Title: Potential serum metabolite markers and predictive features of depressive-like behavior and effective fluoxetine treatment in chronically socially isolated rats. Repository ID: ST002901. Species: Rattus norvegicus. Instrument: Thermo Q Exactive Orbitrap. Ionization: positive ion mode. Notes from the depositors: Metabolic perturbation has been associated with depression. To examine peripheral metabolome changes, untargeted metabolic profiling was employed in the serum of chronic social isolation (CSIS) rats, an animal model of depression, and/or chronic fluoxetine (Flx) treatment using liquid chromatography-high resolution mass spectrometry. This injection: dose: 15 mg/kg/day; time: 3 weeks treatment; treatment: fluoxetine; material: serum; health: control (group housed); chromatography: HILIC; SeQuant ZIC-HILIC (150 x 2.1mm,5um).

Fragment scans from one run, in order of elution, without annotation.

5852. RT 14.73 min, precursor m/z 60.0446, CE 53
60.0561:100 60.0812:16

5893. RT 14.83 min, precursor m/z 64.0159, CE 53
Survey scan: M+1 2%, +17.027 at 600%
54.6759:63 59.5917:71 64.0183:100

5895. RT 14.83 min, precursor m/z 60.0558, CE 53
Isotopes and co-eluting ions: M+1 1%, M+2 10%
60.0561:100 60.0812:16

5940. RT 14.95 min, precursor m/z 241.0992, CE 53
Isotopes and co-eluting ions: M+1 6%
91.9527:15 127.0128:70 128.0160:100 241.1008:39

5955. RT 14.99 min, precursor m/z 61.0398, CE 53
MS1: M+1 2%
61.0401:100 61.0846:2

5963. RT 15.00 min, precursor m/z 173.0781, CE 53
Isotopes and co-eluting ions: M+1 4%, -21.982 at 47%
59.5885:34 86.0967:100 89.6827:38 173.0787:56

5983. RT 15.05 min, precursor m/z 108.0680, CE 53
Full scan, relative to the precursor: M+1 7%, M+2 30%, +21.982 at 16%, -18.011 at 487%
50.1282:77 56.1160:75 56.3305:91 58.3326:81 69.3187:95 80.4379:84 83.7514:90 85.4557:78 88.4416:100 90.3446:96

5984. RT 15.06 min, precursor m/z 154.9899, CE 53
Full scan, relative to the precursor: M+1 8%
53.0240:68 54.1605:83 80.7124:76 107.6674:88 111.0917:100 136.9893:94

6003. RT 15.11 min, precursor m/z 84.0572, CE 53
56.0499:100 74.0965:29

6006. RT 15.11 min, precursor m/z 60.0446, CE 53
60.0448:15 60.0561:100 60.0812:20

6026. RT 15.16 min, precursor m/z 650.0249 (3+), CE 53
156.2229:64 163.9837:40 186.5761:48 219.6935:52 245.3450:62 407.1736:64 514.6332:78 567.3506:77 650.0303:85 1945.5165:100

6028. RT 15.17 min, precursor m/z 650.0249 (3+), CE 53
138.1160:37 147.8822:40 221.2050:50 248.2740:57 275.6142:53 407.5646:69 425.3690:76 593.5800:72 625.0695:78 650.0283:100 1372.3746:82 1480.8317:83 1727.7555:87

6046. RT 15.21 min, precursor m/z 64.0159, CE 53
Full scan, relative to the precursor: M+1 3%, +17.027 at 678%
52.9695:85 60.2082:82 64.0189:100

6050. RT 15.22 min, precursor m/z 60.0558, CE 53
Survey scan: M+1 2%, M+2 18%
60.0448:17 60.0561:100 60.0812:19

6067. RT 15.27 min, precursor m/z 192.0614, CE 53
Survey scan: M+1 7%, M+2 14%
68.9824:21 82.0138:10 86.9930:54 100.0247:56 105.0036:87 110.0086:10 118.0352:27 123.0143:18 123.0407:7 128.0196:100 141.0510:5 146.0304:31 151.0356:19 169.0467:3

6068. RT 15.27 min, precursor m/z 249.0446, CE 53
58.0281:11 61.0023:20 77.0099:100 77.0276:89 124.0188:67 126.0350:17 155.9909:42 249.0453:37

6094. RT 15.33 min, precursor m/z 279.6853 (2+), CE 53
57.8921:10 58.0656:100 58.5898:10 60.0811:14 65.9749:11 67.0543:15 69.0337:14 70.0655:72 70.3218:12 75.9137:11 84.0811:58 86.0639:13 88.2247:13 120.0809:29 125.0157:13 125.0923:12 126.0275:12 140.8858:12 169.3997:14 190.7133:15 279.6856:34

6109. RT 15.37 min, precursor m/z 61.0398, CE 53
61.0401:100 61.0846:3

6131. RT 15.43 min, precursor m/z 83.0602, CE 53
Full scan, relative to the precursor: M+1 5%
56.0499:100

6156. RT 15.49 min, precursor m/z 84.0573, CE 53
56.0499:100 74.0965:22

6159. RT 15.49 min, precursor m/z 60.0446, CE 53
60.0448:14 60.0561:100 60.0812:17

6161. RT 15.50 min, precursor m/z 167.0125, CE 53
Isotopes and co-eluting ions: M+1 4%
63.9581:47 80.9994:58 85.8693:49 94.0921:67 117.8513:51 126.0188:100 140.1620:66

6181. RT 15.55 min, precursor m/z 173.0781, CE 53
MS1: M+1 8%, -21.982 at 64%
61.8995:31 62.0276:29 86.0966:100 173.0808:32

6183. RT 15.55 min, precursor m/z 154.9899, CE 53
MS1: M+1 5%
71.9605:73 74.0961:72 114.0913:100

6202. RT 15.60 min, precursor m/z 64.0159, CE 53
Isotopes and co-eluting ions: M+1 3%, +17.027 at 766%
50.7264:35 53.1058:33 53.1757:33 55.2479:37 64.0187:100

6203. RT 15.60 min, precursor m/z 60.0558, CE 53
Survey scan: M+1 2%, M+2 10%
60.0448:14 60.0561:100 60.0812:17

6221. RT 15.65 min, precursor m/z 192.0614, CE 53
66.9084:3 68.9824:19 72.0696:3 82.0139:11 82.9450:3 86.9930:63 100.0247:59 105.0036:89 110.0018:3 110.0092:8 118.0352:34 123.0143:24 123.0407:7 127.9639:3 128.0197:100 146.0304:29 151.0357:17 169.0462:5 173.1952:3

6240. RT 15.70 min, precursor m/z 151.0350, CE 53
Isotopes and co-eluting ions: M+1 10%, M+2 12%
55.8329:48 59.3241:61 64.1995:58 80.7636:61 86.9932:87 87.6344:55 105.0038:100 118.3905:59 128.0190:79

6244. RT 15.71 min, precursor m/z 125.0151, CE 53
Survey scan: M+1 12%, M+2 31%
96.0692:32 125.0155:100

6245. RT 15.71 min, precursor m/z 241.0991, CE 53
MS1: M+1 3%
90.9570:14 127.0128:87 128.0158:100 210.0580:24
